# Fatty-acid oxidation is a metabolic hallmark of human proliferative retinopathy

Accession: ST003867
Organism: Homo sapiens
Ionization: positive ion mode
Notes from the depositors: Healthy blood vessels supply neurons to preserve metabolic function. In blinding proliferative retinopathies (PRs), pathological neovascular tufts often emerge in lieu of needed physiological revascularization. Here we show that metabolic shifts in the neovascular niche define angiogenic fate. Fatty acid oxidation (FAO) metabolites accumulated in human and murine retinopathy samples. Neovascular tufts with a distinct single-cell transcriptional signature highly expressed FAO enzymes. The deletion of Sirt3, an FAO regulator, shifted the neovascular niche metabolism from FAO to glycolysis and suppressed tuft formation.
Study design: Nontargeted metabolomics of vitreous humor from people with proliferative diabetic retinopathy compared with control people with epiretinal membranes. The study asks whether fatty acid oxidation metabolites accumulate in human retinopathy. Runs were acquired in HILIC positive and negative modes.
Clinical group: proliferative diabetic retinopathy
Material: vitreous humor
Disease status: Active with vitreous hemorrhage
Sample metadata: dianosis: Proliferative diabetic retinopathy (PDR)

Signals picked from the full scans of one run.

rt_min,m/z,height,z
4.39,128.045,1.9e5,-
4.39,174.076,1.2e5,-
4.40,153.281,3.6e5,-
4.40,250.074,3.0e5,-
4.40,136.039,2.9e5,-
4.40,152.852,2.2e5,-
4.40,131.533,1.4e5,-
4.40,120.995,1.3e5,-
4.40,353.829,1.2e5,-
4.40,115.039,1.2e5,-
4.41,127.039,1.2e6,1
4.41,97.028,5.8e5,-
4.41,185.965,3.2e5,-
4.41,213.959,3.1e5,-
4.41,99.044,2.6e5,-
4.41,109.022,2.6e5,-
4.41,162.904,2.3e5,-
4.41,163.060,2.3e5,-
4.41,214.084,1.9e5,-
4.41,214.094,1.8e5,-
4.41,144.077,1.5e5,-
4.41,104.070,1.4e5,-
4.41,164.901,1.3e5,-
4.41,312.802,1.2e5,-
4.41,184.060,1.2e5,-
4.41,83.085,1.1e5,-
4.42,203.931,8.2e5,-
4.42,205.928,5.7e5,-
4.42,244.957,3.9e5,-
4.42,144.938,3.5e5,-
4.42,162.112,2.3e5,-
4.42,99.512,2.2e5,-
4.42,108.023,1.8e5,-
4.42,77.039,1.3e5,-
4.42,146.935,1.3e5,-
4.42,207.925,1.2e5,-
4.42,204.931,1.2e5,-
4.43,112.018,2.7e5,-
4.43,246.954,2.2e5,-
4.43,99.014,1.9e5,-
4.43,140.951,1.2e5,-
4.44,184.933,1.4e5,-
4.45,88.039,4.2e5,-
4.45,304.300,3.5e5,1
4.46,551.632,2.0e5,-
4.46,339.071,2.0e5,-
4.46,116.034,1.6e5,-
4.46,80.948,1.6e5,-
4.47,176.055,1.6e6,1
4.47,158.045,1.3e6,-
4.47,262.180,5.4e5,1
4.47,298.347,2.1e5,1
4.47,187.071,2.0e5,-
4.47,218.121,1.3e5,-
4.48,320.204,1.4e5,-
4.49,332.331,6.1e5,1
4.49,550.628,4.8e5,-
4.49,186.221,4.5e5,1
4.49,230.248,2.2e5,-
4.49,368.425,1.8e5,-
4.49,360.362,1.6e5,-
4.49,213.087,1.4e5,-
4.49,206.190,1.3e5,-
4.49,522.597,1.2e5,-
4.50,169.061,2.8e5,-
4.50,376.267,1.9e5,-
4.50,326.378,1.6e5,-
4.50,270.315,1.2e5,-
4.51,185.092,6.5e5,-
4.51,251.047,4.8e5,-
4.51,229.881,2.0e5,-
4.51,246.908,1.6e5,-
4.51,148.060,1.5e5,-
4.51,227.884,1.4e5,-
4.51,244.911,1.4e5,-
4.52,198.043,1.5e6,-
4.52,145.049,1.0e6,-
4.52,180.086,7.9e5,-
4.52,226.038,7.3e5,-
4.52,190.071,5.9e5,-
4.52,199.082,4.9e5,-
4.52,208.027,4.5e5,-
4.52,172.060,2.5e5,-
4.52,128.018,2.3e5,-
4.52,219.036,2.1e5,-
4.52,271.146,2.0e5,-
4.52,220.081,1.9e5,-
4.52,198.097,1.9e5,-
4.52,249.054,1.8e5,-
4.52,156.065,1.5e5,-
4.52,202.071,1.3e5,-
4.52,123.080,1.3e5,-
4.52,245.173,1.2e5,-
4.52,121.072,6.7e5,-
4.52,273.168,4.8e5,1
4.52,274.122,2.7e5,-
4.52,227.986,1.6e5,-
4.52,311.968,1.6e5,-
4.52,199.168,1.4e5,-
4.52,186.960,1.3e5,-
4.52,242.126,1.2e5,-
4.52,262.978,1.1e5,-
4.53,142.061,1.3e6,1
4.53,271.165,4.3e5,1
4.53,313.085,3.8e5,1
4.53,159.076,2.3e5,-
4.53,246.992,1.9e5,-
4.53,205.966,1.7e5,-
4.53,222.936,1.4e5,-
4.53,161.965,1.3e5,-
4.53,169.989,1.3e5,-
4.53,241.942,1.3e5,-
4.54,113.964,1.2e6,-
4.54,108.015,5.2e5,-
4.54,152.933,3.9e5,-
4.54,214.084,2.2e5,-
4.54,99.010,1.8e5,-
4.54,168.946,1.7e5,-
4.54,210.968,1.6e5,-
4.54,211.015,1.4e5,-
4.54,225.168,1.4e5,-
4.54,242.994,1.3e5,-
4.54,158.001,1.2e5,-
4.55,150.936,1.1e6,-
4.55,154.990,9.2e5,1
4.55,131.930,6.3e5,-
4.55,119.523,5.0e5,-
4.55,89.507,4.7e5,-
4.55,155.985,4.1e5,-
4.55,232.989,3.3e5,-
4.55,178.975,2.8e5,-
4.55,189.967,2.6e5,-
4.55,199.996,2.3e5,-
4.55,116.974,2.0e5,-
4.55,133.927,2.0e5,-
4.55,158.969,2.0e5,-
4.55,186.981,1.8e5,-
4.55,143.959,1.7e5,-
4.55,281.030,1.3e5,-
4.55,173.996,1.2e5,-
4.55,234.986,1.2e5,-
4.56,203.052,1.8e6,1
4.56,184.985,5.6e5,-
4.56,99.014,1.7e5,-
4.56,212.053,1.5e5,-
4.56,141.983,1.4e5,-
4.56,109.522,1.4e5,-
4.56,170.961,1.2e5,-
4.57,139.988,3.9e5,-
4.57,99.512,1.8e5,-
4.57,140.996,1.6e5,-
4.57,200.994,1.3e5,-
4.58,110.522,3.6e5,-
4.58,244.001,3.1e5,-
4.58,214.084,2.7e5,-
4.58,97.514,2.2e5,-
4.59,139.963,1.4e5,-
4.59,97.969,1.2e5,-
4.59,138.995,4.4e5,-
4.59,214.095,2.7e5,-
4.59,111.984,1.7e5,-
4.60,147.076,1.0e6,-
4.60,224.996,5.9e5,-
4.60,84.044,5.3e5,-
4.60,183.969,2.2e5,-
4.60,159.969,2.1e5,-
4.60,180.990,1.8e5,-
4.60,181.988,1.4e5,-
4.60,153.011,1.3e5,-
4.61,171.149,1.8e6,-
4.61,144.982,1.4e6,-
4.61,355.014,3.4e5,1
4.61,237.084,1.2e5,-
4.62,217.107,7.6e5,-
4.63,265.110,4.2e5,-
4.63,101.071,1.2e5,-
4.64,160.023,3.8e5,-
4.64,265.130,2.1e5,-
4.65,74.096,1.1e6,-
4.65,265.106,1.8e5,-
4.66,216.085,1.9e6,-
4.66,84.044,8.0e5,1
4.66,265.110,6.9e5,-
4.66,287.091,5.3e5,-
4.66,119.068,2.6e5,-
4.66,257.150,2.1e5,-
4.66,309.155,2.0e5,-
4.66,200.972,1.7e5,-
4.66,81.070,1.2e5,-
4.67,310.176,1.5e6,1
4.67,265.124,5.4e5,-
4.67,77.038,1.8e5,-
4.68,116.070,1.1e6,1
4.68,267.122,5.5e5,-
4.68,288.097,4.6e5,-
4.68,371.101,2.8e5,1
4.68,214.085,2.6e5,-
4.68,71.774,2.2e5,-
4.68,335.067,1.5e5,-
4.69,403.161,3.6e5,-
4.69,182.962,2.4e5,-
4.69,220.096,1.6e5,-
4.69,151.042,1.6e5,-
4.69,84.064,1.5e5,-
4.69,287.654,1.4e5,-
4.70,223.988,9.0e5,-
4.70,219.113,6.2e5,1
4.70,158.154,3.6e5,-
4.70,217.089,2.6e5,-
4.70,161.096,1.9e5,-
4.70,291.105,1.7e5,-
4.71,171.076,3.5e5,-
4.71,265.609,2.5e5,-
4.71,142.004,2.0e5,-
4.71,91.053,1.6e5,-
4.71,275.110,1.5e5,-
4.71,91.053,1.4e5,-
4.71,264.630,1.4e5,-
4.71,384.235,1.3e5,-
4.72,136.076,1.3e6,1
4.72,84.044,1.1e6,-
4.72,266.115,8.8e5,-
4.72,233.063,4.3e5,-
4.72,326.111,2.9e5,-
4.72,155.081,1.7e5,-
4.72,101.071,1.7e5,-
4.72,182.067,1.0e6,1
4.72,122.023,8.9e5,-
4.72,304.129,8.1e5,1
4.72,214.095,2.7e5,-
4.72,339.068,1.4e5,-
4.72,213.098,1.2e5,1
4.73,140.034,6.5e5,-
4.73,313.085,2.8e5,-
4.73,180.051,2.8e5,1
4.73,381.079,2.3e5,-
4.73,284.062,2.1e5,-
4.73,225.061,1.7e5,-
4.73,198.062,1.5e5,-
4.73,362.253,1.5e5,-
4.75,76.039,1.6e5,-
4.76,144.982,1.3e6,-
4.76,159.065,1.8e5,-
4.77,221.063,1.5e5,-
4.78,391.101,4.1e5,-
4.78,212.074,3.8e5,-
4.78,216.094,1.6e5,-
4.78,244.137,1.5e5,-
4.78,226.180,1.4e5,-
4.79,171.087,2.1e5,-
4.79,169.049,1.9e5,-
4.79,223.081,1.6e5,-
4.79,159.076,1.4e5,-
4.79,143.016,1.2e5,-
4.79,180.086,1.4e6,-
4.79,214.155,5.7e5,1
4.79,188.092,2.8e5,-
4.79,114.055,2.1e5,-
4.79,86.060,1.7e5,-
4.79,390.105,1.2e5,-
4.80,85.028,1.1e6,1
4.80,126.022,4.3e5,-
4.80,199.082,3.6e5,1
4.80,190.089,2.8e5,-
4.80,212.991,2.2e5,-
4.80,203.047,1.8e5,-
4.80,169.028,1.8e5,-
4.80,201.160,1.7e5,-
4.80,281.030,1.6e5,-
4.81,145.049,8.7e5,1
4.81,255.097,5.4e5,1
4.82,243.134,1.2e6,-
4.82,114.066,5.2e5,-
4.82,97.028,5.1e5,-
4.82,390.139,4.5e5,-
4.82,109.028,2.5e5,-
4.82,204.086,2.4e5,-
4.82,154.123,2.4e5,-
4.82,140.068,2.3e5,-
4.82,156.042,1.7e5,-
4.83,127.039,6.9e5,-
4.83,152.070,1.9e5,-
4.83,346.113,1.3e5,-
4.83,111.044,1.2e5,-
4.84,144.065,1.6e6,1
4.84,159.028,8.4e5,-
4.84,313.100,7.0e5,-
4.84,383.116,4.7e5,1
4.84,99.044,1.7e5,-
4.85,365.105,4.8e5,1
4.85,123.047,2.2e5,-
4.85,167.091,1.7e5,-
4.85,172.133,1.5e5,-
4.85,138.055,1.4e5,-
4.85,164.056,1.4e5,-
4.86,244.079,9.9e5,1
4.86,283.104,8.8e5,1
4.86,410.051,6.9e5,1
4.86,627.535,5.3e5,1
4.86,290.009,4.5e5,-
4.86,163.060,4.1e5,-
4.86,77.038,1.6e5,-
4.86,178.991,1.3e5,-
4.86,432.033,1.3e5,-
4.86,152.058,1.2e5,-
4.86,197.128,1.2e5,-
4.86,275.993,7.0e5,1
4.86,395.095,4.8e5,1
4.86,165.983,4.6e5,-
4.86,214.095,3.0e5,-
4.86,302.098,2.5e5,-
4.86,200.044,1.5e5,-
4.86,166.991,1.4e5,-
4.86,125.964,1.3e5,-
4.87,239.149,1.2e6,1
4.87,305.085,5.1e5,1
4.87,211.108,4.7e5,-
4.87,229.988,4.2e5,-
4.87,429.173,2.8e5,-
4.87,195.101,2.5e5,-
4.87,170.027,2.4e5,-
4.87,263.103,1.2e5,-
4.88,359.040,2.0e5,-
4.88,170.056,1.9e5,-
4.89,261.144,3.5e5,-
4.89,264.087,2.0e5,-
4.89,241.992,2.0e5,-
4.89,151.096,1.8e5,-
4.89,230.102,1.4e5,-
4.89,317.019,1.4e5,-
4.89,338.341,1.3e5,-
4.89,341.048,1.2e5,-
4.89,219.026,1.2e5,-
4.89,319.069,1.2e5,-
4.90,160.097,1.6e6,1
4.90,122.024,6.5e5,-
4.90,138.043,5.2e5,-
4.90,269.088,4.4e5,1
4.90,239.994,4.3e5,-
4.90,142.086,2.9e5,-
4.90,120.065,2.5e5,-
4.90,133.049,2.2e5,-
4.90,216.096,2.0e5,-
4.90,87.044,1.6e5,-
4.91,324.080,7.0e5,-
4.91,277.089,6.9e5,1
4.91,140.034,4.8e5,-
4.91,347.095,4.7e5,-
4.91,189.087,3.4e5,-
4.91,257.113,2.8e5,-
4.91,214.084,2.8e5,-
4.91,272.089,2.7e5,-
4.91,335.006,2.7e5,-
4.91,101.060,1.6e5,-
4.91,270.095,1.5e5,-
4.91,331.063,1.5e5,-
4.91,283.126,1.3e5,-
4.91,337.004,1.2e5,-
4.91,367.063,1.2e5,-
4.91,215.016,1.2e5,-
4.91,200.054,1.2e5,-
4.92,79.021,8.5e5,-
4.92,190.089,2.6e5,-
4.92,175.002,2.4e5,-
4.92,221.064,1.4e5,-
4.92,215.087,1.4e5,-
4.93,212.074,3.9e5,-
4.93,112.050,3.2e5,-
4.93,244.093,2.8e5,-
4.93,261.098,2.2e5,-
4.93,160.025,1.5e5,-
4.93,77.039,1.4e5,-
4.93,236.137,1.3e5,-
4.93,225.061,1.2e5,-
4.93,142.996,1.2e5,-
4.93,233.063,9.0e5,1
4.93,261.094,2.8e5,-
4.93,214.084,2.8e5,-
4.93,427.108,1.2e5,-
4.94,259.104,4.6e5,-
4.94,73.065,2.7e5,-
4.94,307.044,1.9e5,-
4.94,127.061,1.5e5,-
4.94,105.037,1.3e5,-
4.95,140.107,1.9e6,-
4.95,309.048,2.4e5,-
4.95,254.147,2.4e5,-
4.95,194.115,1.8e5,-
4.95,169.035,1.3e5,-
4.96,211.069,3.0e5,-
4.96,281.086,2.2e5,-
4.96,228.084,2.1e5,-
4.97,199.108,1.5e6,1
4.97,123.092,7.2e5,-
4.97,266.075,5.0e5,-
4.97,207.059,2.4e5,-
4.98,137.027,1.6e5,-
4.98,77.039,1.4e5,-
4.98,175.058,1.4e5,-
4.98,205.118,1.3e5,-
